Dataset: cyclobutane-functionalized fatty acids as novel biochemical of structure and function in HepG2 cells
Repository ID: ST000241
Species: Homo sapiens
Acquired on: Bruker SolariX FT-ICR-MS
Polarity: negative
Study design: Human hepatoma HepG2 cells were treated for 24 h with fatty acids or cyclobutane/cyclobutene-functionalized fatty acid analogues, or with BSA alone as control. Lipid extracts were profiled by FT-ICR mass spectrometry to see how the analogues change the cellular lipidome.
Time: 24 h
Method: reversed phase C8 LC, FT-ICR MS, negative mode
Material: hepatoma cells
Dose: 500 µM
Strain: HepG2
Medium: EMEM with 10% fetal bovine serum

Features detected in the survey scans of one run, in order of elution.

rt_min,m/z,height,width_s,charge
46.33,276.203,5.7e4,11,-
46.34,1421.875,8.2e4,7,-
46.39,844.508,9.7e4,28,-
46.46,790.539,8.2e4,8,-
46.48,874.554,1.4e5,21,-
46.48,1451.928,1.0e5,4,-
46.51,870.522,1.2e5,14,-
46.55,981.097,1.4e5,23,-
46.61,859.601,1.1e5,4,-
46.63,276.203,6.4e4,6,-
46.64,750.511,1.0e5,23,-
46.69,1374.888,1.2e5,6,-
46.73,804.556,1.5e5,48,-
46.76,896.536,1.3e5,16,-
46.81,669.056,7.7e4,8,-
46.84,897.541,6.6e4,8,-
46.85,276.203,5.1e4,8,-
46.87,874.553,1.4e5,8,-
46.91,223.036,5.5e4,13,-
47.03,981.096,1.3e5,7,-
47.07,223.036,5.2e4,7,-
47.09,276.203,4.8e4,5,-
47.12,749.563,1.0e5,17,-
47.15,870.523,7.7e4,5,-
47.18,874.553,9.5e4,15,-
47.28,819.527,8.5e4,11,-
47.31,859.602,8.7e4,17,-
47.33,858.654,9.5e4,13,-
47.33,459.196,8.9e4,13,-
47.34,223.036,5.8e4,13,-
47.36,804.557,1.3e5,39,-
47.39,858.598,1.5e5,20,-
47.54,981.096,1.3e5,22,-
47.54,808.576,1.2e5,19,-
47.55,1427.915,1.1e5,5,-
47.58,870.523,9.4e4,11,-
47.61,1453.938,9.0e4,7,-
47.64,459.196,9.2e4,15,-
47.66,858.653,8.6e4,9,-
47.67,749.563,1.2e5,22,-
47.69,669.085,7.9e4,6,-
47.75,828.082,1.1e5,11,-
47.84,874.553,1.1e5,13,-
47.85,1401.902,9.7e4,9,-
47.96,981.097,1.3e5,42,-
47.97,804.557,1.5e5,29,-
47.99,749.563,1.2e5,29,-
47.99,223.036,6.6e4,14,-
48.06,808.576,1.1e5,7,-
48.12,823.559,8.3e4,8,-
48.29,896.536,1.2e5,39,-
48.32,859.601,1.1e5,10,-
48.38,1401.907,1.0e5,10,-
48.51,1454.946,1.3e5,7,-
48.58,1426.916,9.9e4,13,-
48.69,1425.908,1.3e5,14,-
48.69,223.036,5.3e4,5,-
48.72,831.637,1.2e5,14,-
48.73,749.562,8.7e4,13,-
48.73,844.509,7.8e4,13,-
48.79,858.653,9.8e4,9,-
48.85,830.558,1.3e5,65,-
48.85,859.602,7.6e4,9,-
48.87,816.553,9.3e4,8,-
48.91,750.510,8.5e4,6,-
48.96,805.558,1.2e5,5,-
48.99,669.057,7.7e4,13,-
49.03,459.196,1.1e5,10,-
49.12,276.203,5.9e4,10,-
49.18,981.097,1.4e5,23,-
49.24,859.600,9.6e4,5,-
49.26,870.522,9.9e4,10,-
49.29,1399.898,1.2e5,21,-
49.30,223.036,5.7e4,13,-
49.35,858.654,8.9e4,4,-
49.39,845.541,1.0e5,5,-
49.39,875.558,9.8e4,11,-
49.41,669.057,8.3e4,8,-
49.47,459.196,9.2e4,17,-
49.48,981.096,1.3e5,39,-
49.54,806.550,9.3e4,8,-
49.65,459.196,9.3e4,11,-
49.68,823.559,1.1e5,6,-
49.68,805.558,8.2e4,13,-
49.69,790.540,1.2e5,22,-
49.71,828.083,7.3e4,6,-
49.75,831.636,1.0e5,20,-
49.77,896.535,1.4e5,28,-
49.77,870.522,7.7e4,5,-
49.90,858.654,8.9e4,7,-
49.92,816.553,1.0e5,5,-
49.92,459.196,1.0e5,8,-
49.94,650.128,9.4e4,8,-
50.00,896.537,1.3e5,46,-
50.00,845.542,1.1e5,28,-
50.08,669.057,8.0e4,7,-
50.09,805.559,1.3e5,14,-
50.11,870.522,8.8e4,12,-
50.20,981.097,1.4e5,6,-
50.20,459.196,1.2e5,15,-
50.20,816.553,1.1e5,16,-
50.23,870.522,1.4e5,20,-
50.24,831.636,8.8e4,12,-
50.29,223.036,5.6e4,8,-
50.30,749.562,1.3e5,36,-
50.33,830.573,8.5e4,10,-
50.35,276.203,5.2e4,4,-
50.36,828.574,7.8e4,12,-
50.44,859.602,8.0e4,13,-
50.45,823.559,7.3e4,7,-
50.48,981.097,1.2e5,20,-
50.50,816.554,1.1e5,10,-
50.57,832.641,1.0e5,7,-
50.59,858.654,1.1e5,5,-
50.60,805.558,1.0e5,15,-
50.60,650.139,6.7e4,13,-
50.62,749.563,1.1e5,10,-
50.62,459.196,9.1e4,10,-
50.63,806.550,8.9e4,6,-
50.69,750.509,8.1e4,6,-
50.69,650.535,6.7e4,5,-
50.72,875.557,1.1e5,6,-
50.72,828.082,7.5e4,11,-
50.87,964.518,9.1e4,4,-
50.90,459.196,9.8e4,4,-
50.90,669.057,6.9e4,5,-
50.92,806.550,1.2e5,8,-
50.99,981.097,1.4e5,20,-
51.02,1449.902,1.4e5,9,-
51.04,828.574,9.9e4,8,-
51.11,830.573,1.5e5,5,-
51.12,922.550,1.3e5,10,-
51.17,829.620,9.2e4,5,-
51.18,834.590,1.5e5,52,-
51.20,804.539,1.3e5,13,-
51.21,669.085,1.1e5,50,-
51.21,828.081,6.7e4,8,-
51.23,718.522,1.0e5,14,-
51.23,860.602,9.1e4,12,-
51.24,964.520,1.5e5,32,-
51.29,832.640,1.5e5,30,-
51.29,276.203,1.2e5,46,-
51.29,764.525,1.1e5,5,-
51.30,804.610,1.3e5,17,-
51.30,747.547,1.1e5,11,-
51.32,900.568,1.1e5,29,-
51.32,258.858,6.1e4,13,-
51.33,965.524,1.4e5,12,-
51.33,922.550,1.4e5,10,-
51.33,669.057,1.0e5,13,-
51.36,876.560,1.2e5,8,-
51.38,809.579,1.1e5,8,-
51.38,267.530,8.4e4,18,-
51.39,807.594,1.1e5,13,-
51.39,276.537,7.3e4,24,-
51.41,1011.524,1.1e5,10,-
51.47,855.634,1.1e5,10,-
51.47,807.554,9.6e4,6,-
51.48,843.572,8.5e4,6,-
51.53,828.084,1.2e5,24,-
51.53,806.539,8.1e4,8,-
51.54,842.568,8.0e4,6,-
51.56,829.620,1.1e5,10,-
51.60,747.547,1.3e5,26,-
51.62,858.527,1.1e5,9,-
51.63,669.057,1.1e5,7,-
51.65,223.036,9.0e4,129,-
51.65,804.612,7.0e4,7,-
51.66,275.047,7.0e4,8,-
51.71,669.057,1.0e5,9,-
51.78,764.525,1.3e5,17,-
51.83,809.582,7.8e4,8,-
51.84,275.046,7.5e4,14,-
51.92,513.055,6.7e4,11,-
51.99,194.927,1.4e5,19,-
52.38,669.056,1.0e5,21,-
52.66,669.056,8.5e4,6,-
52.78,982.098,8.0e4,7,-
52.84,669.056,8.5e4,18,-
53.19,981.097,1.1e5,7,-
53.72,669.057,7.9e4,10,-
54.16,223.036,6.0e4,10,-
54.20,669.057,9.3e4,5,-
54.43,650.749,7.6e4,8,-
54.62,825.106,7.4e4,7,-
55.08,669.085,7.2e4,9,-
55.55,669.057,8.6e4,9,-
55.74,669.057,9.1e4,8,-
55.90,223.036,6.0e4,7,-
56.11,669.056,8.3e4,9,-
56.25,223.036,6.7e4,17,-
56.61,669.085,9.6e4,13,-
56.61,223.036,6.4e4,10,-
56.88,223.036,6.3e4,5,-
57.04,672.068,7.2e4,4,-
57.10,223.036,6.5e4,11,-
57.13,981.098,1.3e5,11,-
57.37,583.523,5.4e4,8,-
57.47,223.036,6.3e4,18,-
57.53,981.097,1.3e5,27,-
57.61,669.057,1.2e5,30,-
57.85,981.097,1.3e5,5,-
57.88,669.056,8.4e4,9,-
57.95,650.290,6.3e4,4,-
58.77,669.057,8.2e4,18,-
58.94,828.085,9.0e4,13,-
59.31,828.085,1.1e5,7,-
59.43,650.436,6.7e4,6,-
59.64,981.098,1.0e5,10,-
59.64,669.057,8.9e4,9,-
